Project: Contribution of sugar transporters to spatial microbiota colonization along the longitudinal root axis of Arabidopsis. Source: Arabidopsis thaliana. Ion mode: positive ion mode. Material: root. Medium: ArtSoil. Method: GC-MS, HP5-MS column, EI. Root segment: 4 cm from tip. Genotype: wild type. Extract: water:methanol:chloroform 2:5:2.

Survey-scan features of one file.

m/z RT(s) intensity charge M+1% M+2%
263.066 899 3.0e3 - - -
171.075 899 3.0e3 - - -
175.059 899 2.9e3 - - -
111.027 899 2.8e3 - - -
99.027 899 2.7e3 - - -
64.960 899 2.5e3 - - -
116.028 899 2.5e3 - - -
131.036 899 1.8e4 1 17 -
257.100 899 1.3e4 1 26 -
157.066 899 1.1e4 1 15 56
306.144 899 1.0e4 - - -
381.111 899 9.9e3 1 32 44
150.047 899 7.0e3 - - -
155.053 899 7.0e3 - - -
101.038 899 6.8e3 - - -
259.113 899 6.1e3 - - -
190.079 899 6.1e3 - - -
242.111 899 5.5e3 - - -
450.205 899 5.0e3 - - -
362.164 899 4.6e3 - - -
471.159 899 4.2e3 1 43 66
177.071 899 4.1e3 1 16 -
72.039 899 4.1e3 - - -
109.030 899 3.4e3 - - -
127.051 899 3.2e3 - - -
127.023 899 3.2e3 - - -
379.159 899 3.1e3 1 37 -
216.094 899 2.9e3 - - -
135.043 899 2.8e3 - - -
255.085 899 2.8e3 - - -
115.010 899 2.5e3 - - -
267.075 899 2.4e3 - - -
145.064 899 2.3e3 - - -
237.050 899 2.3e3 - - -
109.027 899 2.8e3 - - -
474.997 900 4.8e3 - - -
207.031 900 1.6e4 1 23 18
460.950 900 1.1e4 1 43 31
326.966 900 9.6e3 1 30 18
266.999 900 7.5e3 1 25 -
400.986 900 6.4e3 - - -
324.985 900 5.7e3 1 31 -
399.004 900 5.6e3 1 40 -
475.000 900 5.6e3 - - -
295.100 900 5.3e3 1 32 20
458.968 900 4.0e3 1 40 -
532.985 900 3.3e3 1 55 38
299.062 900 2.2e3 - - -
265.022 901 4.2e3 - - -
401.983 901 2.5e3 - - -
248.987 901 2.4e3 - - -
131.070 903 3.0e3 - - -
129.036 903 2.8e3 - - -
217.100 904 8.2e3 - - -
147.173 904 2.5e3 - - -
217.096 906 5.4e3 - - -
227.097 909 5.6e3 1 21 13
353.113 909 2.8e3 - - -
221.083 909 2.2e3 - - -
205.103 909 3.4e3 - - -
353.110 909 2.9e3 - - -
218.103 910 3.3e3 - - -
207.032 910 2.3e3 - - -
333.135 911 4.0e3 1 32 17
292.130 911 3.8e3 1 30 -
319.153 911 3.1e3 - - -
218.106 913 5.7e3 - - -
305.137 913 2.7e3 - - -
435.182 913 2.3e3 1 34 28
221.083 913 2.3e3 - - -
189.075 913 7.3e3 1 23 -
143.051 913 2.4e3 - - -
129.070 913 3.9e3 - - -
200.108 914 2.5e3 - - -
291.127 916 4.8e3 - - -
117.069 916 3.3e3 - - -
157.101 916 2.5e3 - - -
217.100 918 7.5e3 - - -
237.127 919 4.6e3 1 24 -
333.180 919 2.4e3 - - -
117.035 920 1.5e4 1 11 7
129.036 920 7.9e3 - - -
311.236 920 4.5e3 1 31 8
67.053 920 3.2e3 - - -
84.055 920 3.1e3 - - -
81.068 920 2.7e3 - - -
327.110 921 3.1e3 1 31 -
292.131 922 2.9e3 1 26 -
129.040 922 3.1e3 - - -
110.020 922 2.4e3 - - -
174.111 923 2.9e3 - - -
204.096 924 1.8e4 - - -
161.097 924 2.3e3 - - -
189.074 925 1.2e4 1 23 -
157.066 925 1.1e4 1 14 8
229.104 925 5.7e3 1 27 -
291.121 925 3.2e3 - - -
245.098 925 2.8e3 - - -
433.165 926 1.2e4 1 40 -
129.070 926 1.1e4 - - -
